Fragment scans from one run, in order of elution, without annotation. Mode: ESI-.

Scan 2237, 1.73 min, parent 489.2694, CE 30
#Peak m/z|intensity
59.0139|100
77.1113|44
114.9331|44
269.1050|51
297.8663|40
353.8975|44
489.2720|63

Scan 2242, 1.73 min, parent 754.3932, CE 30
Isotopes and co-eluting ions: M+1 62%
#Peak m/z|intensity
109.0663|100
153.0572|58
293.7492|30
301.2194|89
449.3329|35
449.9094|40
526.2936|44
680.3580|71

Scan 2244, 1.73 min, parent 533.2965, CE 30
#Peak m/z|intensity
59.0138|100
61.9885|77
87.0089|65
155.0251|65

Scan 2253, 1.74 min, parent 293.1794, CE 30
#Peak m/z|intensity
59.0138|21
193.1602|19
233.1019|17
293.1778|100

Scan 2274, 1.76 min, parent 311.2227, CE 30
#Peak m/z|intensity
184.8222|32
311.2231|100

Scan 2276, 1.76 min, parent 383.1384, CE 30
#Peak m/z|intensity
59.0138|17
150.9886|100
264.2383|7
323.1184|45

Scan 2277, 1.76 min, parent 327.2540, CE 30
#Peak m/z|intensity
59.0140|63
87.0083|19
327.2565|100

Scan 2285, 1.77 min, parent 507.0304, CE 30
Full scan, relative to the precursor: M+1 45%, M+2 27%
#Peak m/z|intensity
61.9883|6
284.9745|100

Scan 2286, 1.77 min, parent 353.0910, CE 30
#Peak m/z|intensity
59.0137|100
77.9623|20
118.8695|22
217.2154|21
254.8791|21
271.2281|28
293.0734|32

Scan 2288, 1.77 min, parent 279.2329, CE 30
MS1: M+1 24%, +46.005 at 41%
#Peak m/z|intensity
64.7630|10
279.2325|100

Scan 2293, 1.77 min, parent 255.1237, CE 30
#Peak m/z|intensity
87.0084|100

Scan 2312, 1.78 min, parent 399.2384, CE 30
#Peak m/z|intensity
59.0140|100
87.0088|44
234.9750|46
352.4019|35
355.2270|51

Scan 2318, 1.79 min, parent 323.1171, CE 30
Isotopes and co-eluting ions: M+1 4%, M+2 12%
#Peak m/z|intensity
150.9886|100

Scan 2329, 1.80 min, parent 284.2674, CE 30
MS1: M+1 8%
#Peak m/z|intensity
52.0535|10
159.9474|12
226.9189|14
284.2671|100

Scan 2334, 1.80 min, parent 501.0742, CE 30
#Peak m/z|intensity
59.0139|57
61.9884|24
163.0335|32
284.9743|47
353.0379|68
425.0768|26
501.0757|100

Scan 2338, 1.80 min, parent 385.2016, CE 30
#Peak m/z|intensity
59.0138|58
84.0976|19
129.8849|16
244.2338|17
274.9284|15
325.1151|27
385.2032|100

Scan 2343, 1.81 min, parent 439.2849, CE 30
#Peak m/z|intensity
61.9881|19
395.2935|28
407.4072|18
414.9453|18
439.2834|100

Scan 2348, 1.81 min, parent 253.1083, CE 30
#Peak m/z|intensity
171.1391|45
209.1554|100

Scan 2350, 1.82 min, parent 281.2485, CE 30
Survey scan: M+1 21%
#Peak m/z|intensity
237.1860|1
281.2486|100

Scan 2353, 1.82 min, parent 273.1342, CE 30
#Peak m/z|intensity
59.0139|74
87.0090|43
108.0838|22
213.0764|100
273.1361|88

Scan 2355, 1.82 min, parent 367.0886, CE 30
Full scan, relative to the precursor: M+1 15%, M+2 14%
#Peak m/z|intensity
126.1194|7
351.0598|12
367.0899|100

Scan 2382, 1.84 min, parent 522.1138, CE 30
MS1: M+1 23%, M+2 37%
#Peak m/z|intensity
61.9883|100
81.9058|14
321.9711|17
465.1771|22
495.4210|14

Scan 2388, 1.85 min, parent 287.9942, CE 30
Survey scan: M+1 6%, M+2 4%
#Peak m/z|intensity
56.9858|9
59.0138|100
136.0337|8
203.9735|12
227.9755|17

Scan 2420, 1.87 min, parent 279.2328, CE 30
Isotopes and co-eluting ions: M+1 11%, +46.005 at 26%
#Peak m/z|intensity
86.9658|9
279.2332|100

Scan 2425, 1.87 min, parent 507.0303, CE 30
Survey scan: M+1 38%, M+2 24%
#Peak m/z|intensity
59.0137|5
61.9885|12
109.8854|5
120.8315|6
281.2481|6
284.9745|100

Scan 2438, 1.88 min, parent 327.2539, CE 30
#Peak m/z|intensity
59.0140|67
87.0089|24
143.0683|25
327.2564|100

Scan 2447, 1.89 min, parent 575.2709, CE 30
#Peak m/z|intensity
61.9884|11
161.9351|7
171.9238|7
277.2176|100
502.2968|28

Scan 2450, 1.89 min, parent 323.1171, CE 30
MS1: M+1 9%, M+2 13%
#Peak m/z|intensity
150.9888|100
323.1189|6

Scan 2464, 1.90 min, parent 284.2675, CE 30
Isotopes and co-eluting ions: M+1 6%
#Peak m/z|intensity
54.0435|8
59.0139|12
259.9398|9
267.1982|11
284.2673|100

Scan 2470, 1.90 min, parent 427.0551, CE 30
#Peak m/z|intensity
59.0139|30
86.0641|13
222.2302|13
330.1350|12
350.3083|15
373.6568|12
427.0567|100

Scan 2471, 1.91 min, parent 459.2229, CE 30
#Peak m/z|intensity
59.0137|100
87.0088|64
113.0613|53
238.1893|47
257.7283|46
367.0919|53

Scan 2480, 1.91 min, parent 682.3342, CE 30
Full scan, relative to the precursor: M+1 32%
#Peak m/z|intensity
100.9706|32
141.0173|100
312.2058|32
321.7240|27
348.7820|31
362.7086|30
462.8201|29
503.2968|33

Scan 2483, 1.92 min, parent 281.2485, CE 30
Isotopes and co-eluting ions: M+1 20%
#Peak m/z|intensity
281.1399|1
281.1822|1
281.2161|4
281.2486|100
281.3122|1
281.3302|1

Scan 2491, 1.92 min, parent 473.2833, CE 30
#Peak m/z|intensity
59.0138|28
202.9051|4
277.2190|12
473.2825|100

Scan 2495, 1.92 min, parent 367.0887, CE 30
#Peak m/z|intensity
287.6923|7
351.0574|11
367.0898|100

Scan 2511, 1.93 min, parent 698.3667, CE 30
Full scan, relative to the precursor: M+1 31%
#Peak m/z|intensity
115.0400|100
134.1131|20
149.8625|20
301.2165|49
624.3229|23

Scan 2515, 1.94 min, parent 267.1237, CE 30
#Peak m/z|intensity
121.9079|100

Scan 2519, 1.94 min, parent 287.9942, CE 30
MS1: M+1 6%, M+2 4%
#Peak m/z|intensity
56.2347|7
59.0138|100
190.3387|6
190.3991|6
195.5481|7
211.6728|7
227.9756|13
256.4689|7

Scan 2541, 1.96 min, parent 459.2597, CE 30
#Peak m/z|intensity
59.0139|100
97.0667|24
137.8249|23
153.1444|26
208.1107|23
324.9964|23
367.0926|40
427.0513|33

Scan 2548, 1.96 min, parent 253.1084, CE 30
#Peak m/z|intensity
82.0812|24
209.1554|100
209.1925|39
253.1082|30

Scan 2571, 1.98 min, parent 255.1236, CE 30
#Peak m/z|intensity
255.1615|1
255.1963|18
255.2323|100
255.2620|1
255.2690|1

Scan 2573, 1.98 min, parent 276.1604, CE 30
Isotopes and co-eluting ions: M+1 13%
#Peak m/z|intensity
105.9224|13
110.9690|12
161.0924|12
168.2043|13
218.9073|12
276.1604|100

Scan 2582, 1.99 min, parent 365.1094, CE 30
#Peak m/z|intensity
62.9753|40
71.1375|33
289.0575|37
365.1091|100

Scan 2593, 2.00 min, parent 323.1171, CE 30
#Peak m/z|intensity
111.0144|66
150.9889|100
210.9061|78
272.8560|70

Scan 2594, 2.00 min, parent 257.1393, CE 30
#Peak m/z|intensity
57.0346|41
59.0138|34
87.0087|42
137.0615|32
153.0929|26
257.1412|100

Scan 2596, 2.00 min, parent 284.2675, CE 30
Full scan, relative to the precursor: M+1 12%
#Peak m/z|intensity
59.0140|14
79.9457|9
103.9290|9
159.9277|8
284.2674|100

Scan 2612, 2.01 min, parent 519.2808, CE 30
#Peak m/z|intensity
56.0525|46
59.0138|100
66.0917|41
87.0086|58
246.2589|43
501.0750|59

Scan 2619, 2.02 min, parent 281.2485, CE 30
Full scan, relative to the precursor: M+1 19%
#Peak m/z|intensity
87.0087|1
281.2485|100

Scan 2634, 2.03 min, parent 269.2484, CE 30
#Peak m/z|intensity
106.0659|14
269.2478|100

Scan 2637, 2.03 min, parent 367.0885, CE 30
#Peak m/z|intensity
75.2362|26
79.5178|29
134.6076|29
160.4380|27
171.3488|24
194.6551|31
250.8962|27
367.0913|100

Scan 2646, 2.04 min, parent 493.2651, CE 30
#Peak m/z|intensity
59.0138|100
61.9883|37
66.0952|31
92.9003|32
113.0599|30
134.1003|37
433.0133|83

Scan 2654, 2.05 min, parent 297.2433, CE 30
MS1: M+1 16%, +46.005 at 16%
#Peak m/z|intensity
87.0089|5
297.2434|100

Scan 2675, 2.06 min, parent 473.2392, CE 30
#Peak m/z|intensity
52.5872|26
59.0139|100
78.9188|22

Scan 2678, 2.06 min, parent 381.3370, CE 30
#Peak m/z|intensity
61.9883|18
62.1634|14
84.4991|15
96.4118|15
114.6918|16
217.0025|74
381.3396|100

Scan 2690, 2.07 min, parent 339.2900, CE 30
#Peak m/z|intensity
59.0139|11
339.2916|100

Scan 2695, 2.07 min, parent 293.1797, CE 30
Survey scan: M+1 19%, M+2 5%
#Peak m/z|intensity
59.0139|4
96.9601|6
193.1598|3
240.0334|2
293.1787|100

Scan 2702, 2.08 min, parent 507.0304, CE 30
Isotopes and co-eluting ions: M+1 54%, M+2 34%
#Peak m/z|intensity
59.0139|8
87.0097|6
281.2488|6
284.9742|100
339.8036|5
339.8631|5

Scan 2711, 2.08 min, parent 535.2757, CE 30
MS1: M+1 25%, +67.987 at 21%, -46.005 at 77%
#Peak m/z|intensity
59.0141|77
61.9880|100
99.0453|79
113.0608|73
121.8573|71
121.9301|72
155.0021|68
303.8640|77
315.7977|83

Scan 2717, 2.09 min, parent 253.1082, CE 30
#Peak m/z|intensity
171.1043|13
209.1552|100
210.7959|13

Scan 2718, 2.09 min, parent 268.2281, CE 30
#Peak m/z|intensity
64.1583|79
142.7362|76
216.5332|91
266.2107|100

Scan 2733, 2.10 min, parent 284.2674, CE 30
#Peak m/z|intensity
59.0139|9
87.0078|7
94.1193|8
113.9310|7
118.9909|8
284.2674|100

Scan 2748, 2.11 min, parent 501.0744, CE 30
#Peak m/z|intensity
59.0139|85
61.9886|31
163.0338|100
284.9759|52
303.2319|50
338.7389|30
353.0378|68
425.0735|49
461.8755|30
501.0735|88

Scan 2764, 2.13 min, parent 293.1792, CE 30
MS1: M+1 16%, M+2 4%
#Peak m/z|intensity
77.9856|55
96.9603|78
153.9660|56
267.9396|66
293.1796|100

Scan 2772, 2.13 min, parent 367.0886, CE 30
#Peak m/z|intensity
59.0140|12
351.0585|14
367.0891|100

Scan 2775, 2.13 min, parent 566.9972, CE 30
#Peak m/z|intensity
61.9883|76
85.0870|36
93.1009|42
94.0647|36
284.9746|73
307.0998|41
344.9467|48
418.9580|54
566.9952|100

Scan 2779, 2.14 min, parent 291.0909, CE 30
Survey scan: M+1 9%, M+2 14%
#Peak m/z|intensity
59.0139|29
87.0155|15
151.1149|15
204.8058|14
291.0924|100

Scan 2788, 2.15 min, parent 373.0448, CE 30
#Peak m/z|intensity
59.0138|10
225.0076|28
357.0138|100
373.0457|9

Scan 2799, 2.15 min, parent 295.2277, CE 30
#Peak m/z|intensity
274.7161|19
295.2278|100

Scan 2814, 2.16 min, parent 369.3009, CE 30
#Peak m/z|intensity
59.0138|46
177.0957|68
265.2694|21
351.2953|27
369.3057|100

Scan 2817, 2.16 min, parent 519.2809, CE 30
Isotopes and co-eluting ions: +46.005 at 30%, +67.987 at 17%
#Peak m/z|intensity
57.0345|58
59.0139|100
99.0219|51
230.7476|48
244.9265|55
501.0754|75

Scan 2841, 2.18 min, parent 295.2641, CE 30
#Peak m/z|intensity
142.8407|14
176.9160|16
295.2608|100

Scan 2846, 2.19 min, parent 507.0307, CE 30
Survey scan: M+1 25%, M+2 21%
#Peak m/z|intensity
59.0138|8
61.9884|24
191.7922|7
278.9667|7
284.9744|100
435.1202|6

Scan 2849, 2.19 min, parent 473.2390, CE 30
#Peak m/z|intensity
59.0139|100
61.9883|25
233.0666|18
265.8992|14
418.9546|16

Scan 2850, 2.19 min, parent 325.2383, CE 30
#Peak m/z|intensity
281.2128|44
281.2485|38
325.2376|100

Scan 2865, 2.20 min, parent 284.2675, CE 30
#Peak m/z|intensity
58.9391|9
59.0140|16
100.1194|8
269.0132|8
284.2673|100

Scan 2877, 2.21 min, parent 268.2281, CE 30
#Peak m/z|intensity
61.7532|88
75.6521|100
121.8512|74
131.3645|90
157.7200|91
190.9040|94

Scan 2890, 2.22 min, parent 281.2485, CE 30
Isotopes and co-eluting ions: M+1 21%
#Peak m/z|intensity
237.1864|1
281.2485|100

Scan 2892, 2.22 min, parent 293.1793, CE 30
#Peak m/z|intensity
59.0139|29
69.0507|19
74.0989|19
193.1611|23
207.9834|19
233.1023|20
293.1782|100

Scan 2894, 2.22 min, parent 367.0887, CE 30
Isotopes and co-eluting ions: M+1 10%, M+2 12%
#Peak m/z|intensity
59.0140|4
257.2857|4
282.9966|6
291.0923|4
351.0590|15
367.0887|100

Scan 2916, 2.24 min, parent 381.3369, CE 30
#Peak m/z|intensity
76.1535|16
76.6639|14
85.3540|13
89.7648|15
99.8682|14
217.0030|37
356.5498|16
381.3425|100

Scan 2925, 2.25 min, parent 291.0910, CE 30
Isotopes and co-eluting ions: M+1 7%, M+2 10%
#Peak m/z|intensity
59.0138|12
64.9246|5
81.0957|5
291.0909|100

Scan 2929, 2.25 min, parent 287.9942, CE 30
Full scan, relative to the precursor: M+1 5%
#Peak m/z|intensity
59.0138|100
60.0049|6
130.1035|8
227.9733|15

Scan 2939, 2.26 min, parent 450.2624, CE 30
#Peak m/z|intensity
61.9884|62
82.1167|19
113.9571|18
234.1238|23
240.0690|18
253.2161|100
334.1529|17

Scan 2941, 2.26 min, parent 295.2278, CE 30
#Peak m/z|intensity
92.7941|11
295.2280|100

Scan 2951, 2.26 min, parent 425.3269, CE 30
#Peak m/z|intensity
55.1121|48
59.0142|62
286.4954|50
324.0502|57
341.5038|54
425.3300|100

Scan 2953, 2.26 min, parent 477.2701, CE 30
#Peak m/z|intensity
59.0138|100
59.0425|19
97.0660|20
327.3221|19

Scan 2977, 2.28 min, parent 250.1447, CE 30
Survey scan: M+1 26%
#Peak m/z|intensity
52.2642|6
60.2939|7
109.8837|6
213.4415|7
250.1450|100

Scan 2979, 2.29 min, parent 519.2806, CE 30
#Peak m/z|intensity
59.0139|84
61.9884|100
113.0610|83
317.1382|53

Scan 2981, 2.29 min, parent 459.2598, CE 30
#Peak m/z|intensity
59.0138|100
127.0611|32
425.0746|33

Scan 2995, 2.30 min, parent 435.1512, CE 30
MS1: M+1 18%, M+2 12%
#Peak m/z|intensity
59.0137|18
61.9887|4
229.2858|4
359.0121|5
419.1220|5
435.1520|100

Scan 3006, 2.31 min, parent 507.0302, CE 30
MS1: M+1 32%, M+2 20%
#Peak m/z|intensity
58.0237|9
59.0137|9
61.9883|16
73.9927|8
80.9319|8
108.0514|8
113.8391|8
280.1881|11
284.9739|100

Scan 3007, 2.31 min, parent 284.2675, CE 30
#Peak m/z|intensity
53.9799|9
59.0141|10
75.0307|11
94.0908|10
101.0935|12
284.2672|100

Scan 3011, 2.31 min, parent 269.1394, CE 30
#Peak m/z|intensity
268.2370|7
269.1766|7
269.2129|100
269.2494|38

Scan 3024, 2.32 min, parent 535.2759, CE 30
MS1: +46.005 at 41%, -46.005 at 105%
#Peak m/z|intensity
179.1958|84
194.4056|100
253.0595|91
423.5502|98

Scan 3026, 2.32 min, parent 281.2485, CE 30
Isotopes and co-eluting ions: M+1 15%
#Peak m/z|intensity
237.1868|1
281.2487|100

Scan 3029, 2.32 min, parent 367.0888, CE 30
#Peak m/z|intensity
59.0139|7
114.0360|3
134.8199|4
192.2027|3
282.1435|4
282.9930|4
291.0919|5
351.0587|10
367.0889|100

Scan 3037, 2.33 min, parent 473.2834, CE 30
#Peak m/z|intensity
59.0138|17
87.0087|7
112.1390|4
473.2827|100

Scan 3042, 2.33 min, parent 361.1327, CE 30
#Peak m/z|intensity
55.9169|9
59.0138|55
83.9118|10
87.0093|11
101.0258|10
240.0470|10
277.7875|11
315.8076|10
352.9616|13
361.1338|100

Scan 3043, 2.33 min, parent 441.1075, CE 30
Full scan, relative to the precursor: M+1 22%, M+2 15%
#Peak m/z|intensity
61.9884|23
91.9645|9
93.0028|8
306.3053|7
358.0142|16
426.0772|100

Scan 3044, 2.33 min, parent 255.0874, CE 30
#Peak m/z|intensity
61.9624|100

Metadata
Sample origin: Caenorhabditis elegans
Acquired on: Thermo Orbitrap ID-X Tribrid
Study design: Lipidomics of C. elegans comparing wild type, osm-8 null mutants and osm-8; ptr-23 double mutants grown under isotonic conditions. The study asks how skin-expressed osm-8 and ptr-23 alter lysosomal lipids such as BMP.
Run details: material: whole worms (day 1 adults); method: negative mode lipidomics, C18; genotype: osm-8(dr170) mutant; time: day 1 adult; medium: NGM plates with OP50, 51 mM NaCl
Title: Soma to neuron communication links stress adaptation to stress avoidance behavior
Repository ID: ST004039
